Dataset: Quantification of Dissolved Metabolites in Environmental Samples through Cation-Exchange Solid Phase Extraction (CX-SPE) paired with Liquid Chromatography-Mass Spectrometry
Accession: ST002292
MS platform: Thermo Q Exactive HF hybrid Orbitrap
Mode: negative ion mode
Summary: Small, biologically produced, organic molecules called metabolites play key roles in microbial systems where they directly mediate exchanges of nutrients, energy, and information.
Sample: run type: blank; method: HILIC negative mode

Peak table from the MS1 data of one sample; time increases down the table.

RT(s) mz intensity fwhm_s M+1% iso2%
859 82.960 3.6e4 26 - -
860 332.897 3.5e4 17 - -
861 61.017 2.2e5 6 - -
862 180.958 3.5e4 14 - -
863 157.011 7.0e4 53 - -
863 227.041 4.8e4 19 - -
864 212.019 6.5e4 6 - -
864 172.051 4.6e4 24 - -
864 336.328 3.9e4 41 - -
866 61.027 6.3e4 21 - -
867 200.957 3.8e4 27 - -
870 107.024 2.8e5 90 - -
870 172.062 1.6e5 124 - -
870 119.024 1.4e5 50 - -
870 117.020 9.3e4 8 - -
870 142.040 7.8e4 13 - -
870 164.065 6.1e4 37 - -
870 159.030 5.9e4 11 - -
870 176.046 5.7e4 10 - -
870 119.048 4.4e4 20 - -
870 108.044 4.3e4 33 - -
870 93.045 4.3e4 66 - -
870 132.039 4.2e4 16 - -
870 242.105 4.2e4 34 - -
870 172.051 4.1e4 7 - -
870 149.035 3.9e4 15 - -
870 224.094 3.8e4 15 - -
870 206.068 3.6e4 16 - -
870 227.105 3.5e4 18 - -
871 162.067 2.1e5 114 - -
871 121.040 2.0e5 41 - -
871 149.046 1.8e5 73 - -
871 144.056 1.8e5 92 - -
871 190.073 1.5e5 93 - -
871 135.055 1.2e5 22 - -
871 158.046 9.2e4 41 - -
871 225.089 8.4e4 65 - -
871 196.062 7.8e4 31 - -
871 138.030 7.3e4 46 - -
871 176.082 6.0e4 12 - -
871 211.074 5.3e4 25 - -
871 121.059 4.9e4 25 - -
871 188.094 4.8e4 11 - -
871 207.088 4.5e4 35 - -
871 217.072 4.2e4 55 - -
871 235.953 3.9e4 57 - -
872 175.062 2.8e5 84 - -
872 116.024 1.8e5 37 - -
872 202.073 1.4e5 35 - -
872 179.057 8.0e4 14 - -
872 160.062 7.2e4 15 - -
872 151.062 6.8e4 10 - -
872 148.966 6.5e4 17 - -
872 212.016 6.1e4 13 - -
872 154.061 4.9e4 27 - -
872 139.937 4.2e4 74 - -
872 115.050 4.2e4 61 - -
872 218.105 3.6e4 15 - -
872 127.014 3.5e4 17 - -
872 151.070 3.5e4 13 - -
873 109.941 6.3e4 56 - -
873 200.965 3.7e4 16 - -
874 257.116 3.8e4 6 - -
876 61.017 1.6e5 15 - -
876 166.062 1.0e5 25 - -
876 61.027 6.5e4 14 - -
876 212.236 4.7e4 5 - -
876 131.043 4.3e4 14 - -
877 407.903 3.9e4 35 - -
878 227.035 4.9e4 16 - -
879 149.008 1.2e5 43 - -
879 224.906 9.2e4 39 - -
879 264.899 6.6e4 37 - -
879 243.088 5.7e4 23 - -
879 61.005 3.7e4 14 - -
880 406.903 1.5e5 95 - -
880 339.200 4.7e4 8 - -
880 232.084 3.9e4 16 - -
880 272.884 3.5e4 7 - -
881 137.940 2.2e5 95 - -
883 288.950 4.9e4 13 - -
883 308.049 4.5e4 28 - -
884 97.958 1.0e5 28 - -
885 210.972 8.4e4 23 - -
885 238.891 7.0e4 35 - -
885 157.086 3.5e4 22 - -
886 79.956 9.5e4 28 - -
886 215.094 4.4e4 23 - -
887 138.970 2.4e5 12 - -
888 211.912 7.1e4 16 - -
888 262.954 5.5e4 15 - -
891 336.857 6.1e4 30 - -
891 131.043 4.1e4 12 - -
892 158.934 1.7e5 42 - -
892 203.056 7.9e4 14 - -
892 191.019 6.8e4 19 - -
892 227.031 5.2e4 14 - -
893 216.909 2.1e5 21 - -
893 234.917 9.1e4 36 - -
893 430.864 6.2e4 34 - -
